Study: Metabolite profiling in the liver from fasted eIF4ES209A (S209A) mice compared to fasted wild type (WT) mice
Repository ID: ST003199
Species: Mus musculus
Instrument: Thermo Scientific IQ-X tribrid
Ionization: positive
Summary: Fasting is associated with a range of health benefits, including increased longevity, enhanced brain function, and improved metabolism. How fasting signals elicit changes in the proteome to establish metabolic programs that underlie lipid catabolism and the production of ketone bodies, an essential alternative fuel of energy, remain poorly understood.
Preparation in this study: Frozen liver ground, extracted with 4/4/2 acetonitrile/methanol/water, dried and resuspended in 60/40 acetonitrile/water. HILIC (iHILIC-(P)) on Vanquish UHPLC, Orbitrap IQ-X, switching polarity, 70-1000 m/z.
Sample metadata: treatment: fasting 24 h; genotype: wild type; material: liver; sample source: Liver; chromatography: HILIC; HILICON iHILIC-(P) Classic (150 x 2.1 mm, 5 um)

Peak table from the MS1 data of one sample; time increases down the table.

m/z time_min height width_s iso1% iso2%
252.049 3.06 4.6e4 11 - -
216.134 3.06 3.9e4 8 - -
144.138 3.08 4.3e4 15 - -
155.082 3.11 4.4e4 18 - -
143.118 3.13 5.4e5 15 9 -
246.145 3.13 2.7e5 22 10 -
86.096 3.13 1.1e5 21 - -
76.039 3.13 1.1e5 20 - -
253.119 3.13 1.0e5 21 - -
279.134 3.13 9.8e4 55 - -
148.043 3.16 4.9e5 12 5 4
216.123 3.16 2.1e5 16 - -
132.102 3.16 1.9e5 19 - -
199.108 3.16 1.5e5 18 - -
254.118 3.16 1.5e5 16 20 42
212.107 3.16 1.2e5 39 - -
115.075 3.16 1.2e5 16 - -
202.071 3.16 7.8e4 13 - -
157.097 3.16 6.7e4 49 - -
345.145 3.16 5.2e4 21 - -
194.067 3.16 4.5e4 12 - -
236.092 3.16 4.1e4 13 - -
332.332 3.18 1.1e5 22 25 -
252.109 3.18 7.1e4 12 - -
190.015 3.18 5.5e4 10 - -
198.113 3.18 5.0e4 58 - -
168.033 3.18 4.4e4 7 - -
137.046 3.21 4.1e5 12 7 -
196.064 3.21 1.4e5 10 - -
283.104 3.21 5.1e4 13 - -
138.022 3.21 4.1e4 7 - -
342.337 3.23 9.4e4 25 25 -
176.092 3.23 6.4e4 33 - -
302.197 3.25 4.1e5 21 15 -
316.151 3.25 5.9e4 31 - -
173.067 3.25 5.3e4 10 - -
218.103 3.25 4.9e4 22 - -
114.091 3.28 3.0e5 10 - -
118.123 3.28 1.9e5 10 - -
298.140 3.28 6.6e4 31 - -
241.204 3.30 3.5e5 30 36 -
85.076 3.30 2.5e5 6 - -
103.087 3.30 9.4e4 7 - -
206.118 3.30 4.1e4 33 - -
626.312 3.30 3.9e4 40 - -
202.108 3.33 2.6e5 19 - -
222.123 3.33 1.7e5 19 - -
154.061 3.33 1.7e5 13 - -
119.082 3.33 1.3e5 6 - -
184.097 3.33 8.9e4 21 - -
286.104 3.33 8.7e4 15 - -
221.116 3.33 6.2e4 18 - -
318.228 3.33 4.4e4 19 - -
331.155 3.33 4.0e4 10 - -
220.102 3.35 4.8e4 12 - -
254.106 3.35 4.3e4 12 - -
220.108 3.38 1.6e5 16 - -
212.086 3.38 8.4e4 53 - -
211.118 3.38 6.0e4 12 - -
242.100 3.40 5.4e5 16 10 -
332.152 3.40 1.8e5 13 18 -
146.118 3.40 9.6e4 8 - -
241.093 3.40 8.4e4 13 - -
125.096 3.40 6.8e4 12 - -
274.202 3.40 6.7e4 13 - -
396.169 3.40 6.7e4 18 - -
290.160 3.40 5.3e4 25 - -
458.364 3.40 4.7e4 9 - -
143.107 3.40 4.2e4 10 - -
258.074 3.40 4.2e4 10 - -
354.134 3.40 3.9e4 9 - -
239.103 3.43 2.4e5 12 - -
264.144 3.45 3.6e5 18 13 -
139.050 3.45 3.1e5 10 - -
206.140 3.45 2.7e5 34 11 -
128.071 3.45 1.4e5 51 - -
90.055 3.45 1.4e5 28 - -
178.090 3.45 1.2e5 12 - -
210.087 3.45 7.8e4 12 - -
117.066 3.45 7.2e4 33 - -
340.322 3.45 6.3e4 19 - -
431.225 3.45 6.0e4 11 - -
242.175 3.45 6.0e4 16 - -
287.118 3.45 6.0e4 12 - -
444.384 3.45 4.7e4 18 - -
98.060 3.45 4.5e4 57 - -
150.077 3.45 4.2e4 18 - -
214.253 3.45 4.2e4 24 - -
179.093 3.45 4.0e4 10 - -
270.316 3.48 4.5e5 13 22 -
604.327 3.48 4.5e5 30 35 -
81.045 3.48 3.4e5 36 - -
172.116 3.48 3.0e5 105 - -
151.062 3.48 2.5e5 12 - -
208.170 3.48 2.2e5 98 - -
365.208 3.48 2.1e5 18 24 -
212.165 3.48 1.7e5 21 17 -
313.176 3.48 1.4e5 19 - -
310.202 3.48 1.4e5 16 18 -
244.154 3.48 1.3e5 15 - -
111.092 3.48 1.2e5 10 - -
292.139 3.48 1.1e5 13 - -
271.167 3.48 1.1e5 21 - -
283.104 3.48 1.0e5 10 - -
246.134 3.48 9.4e4 22 - -
248.164 3.48 8.7e4 21 - -
200.184 3.48 8.6e4 15 - -
138.066 3.48 8.6e4 39 - -
288.254 3.48 8.5e4 19 - -
241.155 3.48 8.0e4 22 - -
224.128 3.48 7.9e4 25 - -
235.081 3.48 7.9e4 24 - -
237.090 3.48 7.9e4 16 - -
185.092 3.48 7.7e4 18 - -
405.200 3.48 7.3e4 18 - -
153.041 3.48 6.6e4 10 - -
127.050 3.48 5.5e4 30 - -
325.213 3.48 5.1e4 16 - -
149.023 3.48 5.1e4 108 - -
308.186 3.48 4.9e4 16 - -
82.053 3.48 4.5e4 30 - -
225.085 3.48 4.4e4 13 - -
269.088 3.48 4.2e4 12 - -
249.135 3.48 4.2e4 28 - -
323.197 3.48 4.2e4 18 - -
147.055 3.48 3.9e4 24 - -
568.340 3.48 3.9e4 15 - -
99.055 3.50 3.0e5 19 - -
100.112 3.50 2.8e5 75 - -
312.193 3.50 2.4e5 19 20 -
187.127 3.50 1.2e5 125 - -
822.943 3.50 1.2e5 15 92 -
283.140 3.50 1.1e5 15 - -
227.184 3.50 1.1e5 30 - -
238.108 3.50 1.0e5 12 - -
225.135 3.50 9.0e4 30 - -
297.160 3.50 7.9e4 28 - -
193.134 3.50 7.2e4 52 - -
102.055 3.50 6.6e4 16 - -
158.154 3.50 6.0e4 69 - -
315.158 3.50 5.7e4 19 - -
156.077 3.50 5.7e4 27 - -
186.222 3.50 5.5e4 19 - -
413.103 3.50 5.4e4 15 - -
289.140 3.50 5.4e4 13 - -
195.123 3.50 5.4e4 37 - -
248.128 3.50 5.2e4 10 - -
308.091 3.50 5.0e4 15 - -
218.139 3.50 5.0e4 22 - -
117.102 3.50 4.6e4 86 - -
208.108 3.50 4.3e4 33 - -
202.015 3.50 3.9e4 13 - -
478.322 3.53 4.3e5 15 37 12
253.093 3.53 4.0e5 12 8 -
288.181 3.53 3.3e5 13 - -
112.087 3.53 3.1e5 93 - -
304.300 3.53 3.1e5 12 24 -
111.055 3.53 2.8e5 57 - -
400.245 3.53 2.8e5 18 24 -
86.060 3.53 2.7e5 36 - -
353.220 3.53 2.2e5 19 26 -
278.117 3.53 2.1e5 15 14 -
250.119 3.53 2.0e5 65 - -
446.400 3.53 1.7e5 13 27 -
330.204 3.53 1.6e5 18 - -
279.094 3.53 1.6e5 22 20 -
371.316 3.53 1.3e5 19 - -
167.082 3.53 9.1e4 21 - -
445.166 3.53 7.3e4 21 - -
500.250 3.53 6.6e4 25 - -
194.997 3.53 6.5e4 19 - -
174.113 3.53 6.0e4 13 - -
453.227 3.53 5.7e4 15 - -
434.196 3.53 5.6e4 16 - -
165.991 3.53 5.4e4 16 - -
272.151 3.53 5.1e4 21 - -
164.092 3.53 5.0e4 12 - -
250.988 3.53 4.9e4 10 - -
343.198 3.53 4.8e4 24 - -
184.108 3.53 4.3e4 16 - -
328.212 3.53 4.2e4 16 - -
322.213 3.53 4.0e4 18 - -
209.165 3.53 3.9e4 86 - -
210.113 3.53 3.8e4 27 - -
74.096 3.55 3.6e5 123 - -
423.184 3.55 3.0e5 16 16 -
289.177 3.55 1.8e5 42 - -
160.097 3.55 1.7e5 98 - -
194.118 3.55 1.6e5 68 - -
383.218 3.55 1.6e5 15 19 -
194.154 3.55 1.6e5 51 17 -
202.180 3.55 1.4e5 104 - -
186.124 3.55 1.2e5 43 - -
129.102 3.55 1.1e5 7 - -
520.340 3.55 1.1e5 15 - -
129.066 3.55 1.0e5 21 - -
524.371 3.55 1.0e5 15 35 -
143.082 3.55 1.0e5 27 - -
193.002 3.55 1.0e5 71 - -
84.044 3.55 8.4e4 16 - -
348.071 3.55 5.7e4 16 - -
486.281 3.55 5.7e4 13 - -
332.186 3.55 5.4e4 16 - -
252.090 3.55 4.9e4 12 - -
155.154 3.55 4.8e4 80 - -
260.132 3.55 4.7e4 10 - -
309.218 3.55 4.5e4 15 - -
314.306 3.55 4.4e4 12 - -
213.114 3.55 4.2e4 42 - -
259.129 3.55 4.1e4 15 - -
250.051 3.58 5.2e5 25 - -
199.181 3.58 4.6e5 116 - -
125.071 3.58 4.5e5 42 9 14
189.114 3.58 2.3e5 61 - -
296.134 3.58 2.2e5 9 - -
178.053 3.58 1.7e5 15 - -
257.150 3.58 1.6e5 52 - -
497.344 3.58 1.3e5 15 - -
224.151 3.58 1.3e5 67 - -
323.145 3.58 1.3e5 12 - -
212.106 3.58 9.8e4 15 - -
228.102 3.58 8.4e4 9 - -
224.103 3.58 8.3e4 13 - -
823.945 3.58 8.0e4 13 - -
430.390 3.58 7.4e4 12 - -
186.113 3.58 7.4e4 13 - -
177.106 3.58 6.1e4 10 - -
109.076 3.58 5.8e4 117 - -
761.586 3.58 5.5e4 16 - -
831.456 3.58 4.8e4 16 146 -
236.073 3.58 4.8e4 16 - -
228.123 3.58 4.8e4 22 - -
279.159 3.58 4.6e4 21 - -
94.065 3.58 4.4e4 92 - -
265.166 3.58 4.1e4 22 - -
249.173 3.58 4.0e4 36 - -
345.127 3.58 4.0e4 10 - -
102.091 3.58 3.9e4 34 - -
273.060 3.60 3.8e5 10 10 -
289.034 3.60 3.3e5 9 - -
245.150 3.60 2.8e5 15 - -
354.141 3.60 2.6e5 7 - -
230.248 3.60 2.4e5 12 16 -
370.247 3.60 2.3e5 88 19 -
256.300 3.60 2.3e5 9 25 -
239.139 3.60 2.1e5 51 - -
92.037 3.60 2.1e5 49 - -
312.131 3.60 1.3e5 9 - -
146.081 3.60 1.2e5 13 - -
126.066 3.60 1.1e5 54 - -
233.067 3.60 1.0e5 9 - -
663.454 3.60 9.2e4 10 46 -
283.129 3.60 7.7e4 16 - -
333.169 3.60 6.3e4 15 - -
418.332 3.60 6.1e4 10 - -
228.232 3.60 6.0e4 72 - -
206.102 3.60 5.9e4 21 - -
318.116 3.60 5.0e4 7 - -
252.074 3.60 4.5e4 7 - -
282.119 3.60 4.4e4 10 - -
116.107 3.60 4.3e4 22 - -
262.146 3.60 4.2e4 15 - -
131.118 3.60 4.1e4 40 - -
204.123 3.60 3.9e4 19 - -
145.134 3.60 3.8e4 42 - -
119.082 3.63 3.7e5 6 - -
103.087 3.63 2.3e5 6 - -
110.071 3.63 1.9e5 40 - -
122.071 3.63 1.8e5 6 - -
218.121 3.63 1.3e5 15 - -
163.098 3.63 1.2e5 6 - -
140.082 3.63 1.2e5 7 - -
399.128 3.63 9.7e4 22 - -
87.055 3.63 9.4e4 9 - -
97.076 3.63 9.1e4 16 - -
123.079 3.63 8.0e4 81 - -
239.114 3.63 7.8e4 12 - -
204.087 3.63 6.3e4 18 - -
142.098 3.63 5.8e4 15 - -
144.077 3.63 5.7e4 12 - -
402.337 3.63 5.6e4 24 - -
206.048 3.63 5.6e4 9 - -
165.076 3.63 4.9e4 9 - -
416.353 3.63 4.8e4 10 - -
408.312 3.63 4.7e4 18 - -
588.234 3.63 4.7e4 12 - -
188.038 3.63 4.7e4 13 - -
130.159 3.63 4.6e4 107 - -
136.087 3.63 4.6e4 10 - -
421.184 3.63 4.3e4 6 - -
123.085 3.63 4.3e4 27 - -
96.056 3.63 4.2e4 18 - -
251.114 3.65 6.7e4 12 - -
222.080 3.67 5.6e4 9 - -
242.114 3.70 1.5e5 9 - -
160.133 3.70 9.3e4 13 - -
70.065 3.70 7.5e4 12 - -
373.275 3.70 6.2e4 21 - -
185.165 3.70 5.4e4 12 - -
233.113 3.72 1.1e5 9 - -
226.119 3.72 9.2e4 8 - -
176.092 3.75 2.4e5 9 - -
158.081 3.75 9.8e4 9 - -
156.066 3.75 8.0e4 9 - -
150.058 3.75 5.7e4 8 - -
159.076 3.75 5.6e4 22 - -
161.074 3.75 4.4e4 8 - -
252.108 3.77 4.7e5 11 10 -
198.124 3.77 1.3e5 105 - -
189.069 3.77 1.0e5 12 - -
212.083 3.77 1.0e5 21 - -
210.080 3.77 9.1e4 11 - -
215.094 3.77 6.8e4 14 - -
199.108 3.77 3.9e4 9 - -
460.175 3.80 1.0e5 12 - -
274.090 3.80 8.9e4 12 - -
242.284 3.80 8.8e4 18 - -
148.060 3.80 6.1e4 11 - -
234.098 3.80 5.2e4 12 - -
451.211 3.80 5.2e4 11 - -
245.095 3.80 4.8e4 8 - -
461.181 3.82 2.5e5 10 - -
173.081 3.82 8.1e4 11 - -
238.093 3.82 7.2e4 9 - -
744.182 3.82 7.1e4 9 - -
234.134 3.82 6.9e4 10 - -
606.341 3.82 6.0e4 21 - -
282.101 3.82 4.9e4 12 - -
401.115 3.82 4.3e4 14 - -
266.089 3.85 4.0e5 12 - -
284.099 3.85 2.9e5 12 13 -
330.026 3.85 1.8e5 12 - -
283.115 3.85 8.1e4 9 - -
265.104 3.85 8.0e4 14 - -
269.262 3.85 7.8e4 14 - -
266.954 3.85 7.5e4 14 - -
332.024 3.85 5.7e4 15 - -
358.223 3.85 5.1e4 15 - -
178.073 3.85 4.8e4 12 - -
85.028 3.85 4.6e4 12 - -
180.102 3.87 3.5e5 10 11 -
210.134 3.87 3.4e5 9 - -
258.109 3.87 3.0e5 10 13 -
310.129 3.87 2.5e5 9 16 -
215.139 3.87 1.7e5 10 - -
347.150 3.87 1.7e5 9 - -
290.086 3.87 8.9e4 7 - -
177.066 3.87 8.8e4 12 - -
304.212 3.87 8.7e4 15 - -
439.102 3.87 6.3e4 10 - -
605.293 3.87 5.2e4 26 - -
699.164 3.87 5.0e4 12 - -
114.055 3.90 1.2e5 6 - -
402.358 3.90 4.7e4 17 - -
100.039 3.90 4.0e4 39 - -
346.238 3.90 3.8e4 17 - -
115.069 3.92 4.5e5 4 - -
137.059 3.92 2.8e5 12 - -
142.063 3.92 8.9e4 11 - -
98.071 3.95 4.8e5 6 - -
257.113 3.95 1.7e5 11 - -
371.168 3.95 1.3e5 8 - -
201.052 3.95 1.0e5 8 - -
103.087 3.95 8.7e4 5 - -
214.144 3.95 5.6e4 17 - -
114.055 3.97 4.2e5 9 - -
114.069 3.97 3.1e5 12 7 6
114.073 3.97 7.4e4 12 - -
253.118 3.97 6.1e4 11 - -
115.063 4.00 3.4e5 12 5 -
228.122 4.00 7.4e4 11 - -
186.087 4.00 7.0e4 11 - -
217.015 4.00 6.4e4 9 - -
200.092 4.00 5.1e4 15 - -
86.071 4.00 5.0e4 11 - -
332.207 4.00 4.5e4 27 - -
209.096 4.00 4.0e4 8 - -
325.154 4.03 5.5e5 11 12 4
88.076 4.03 3.4e5 14 - -
114.061 4.03 2.2e5 9 - -
136.048 4.03 1.5e5 9 - -
175.108 4.03 4.5e4 12 - -
174.076 4.05 5.2e4 12 - -
134.027 4.05 4.3e4 12 - -
114.072 4.08 1.9e5 11 - -
351.177 4.08 1.1e5 20 - -
182.031 4.08 3.9e4 9 - -
162.076 4.10 3.0e5 11 7 -
85.076 4.10 2.3e5 15 - -
119.081 4.10 1.3e5 12 - -
262.109 4.10 5.1e4 8 - -
144.066 4.13 2.3e5 11 - -
164.038 4.13 1.6e5 9 - -
231.098 4.13 1.4e5 11 - -
103.087 4.13 1.1e5 14 - -
152.071 4.13 6.3e4 17 - -
332.188 4.13 5.8e4 12 - -
84.044 4.13 5.7e4 12 - -
146.027 4.13 4.3e4 12 - -
176.092 4.13 4.3e4 14 - -
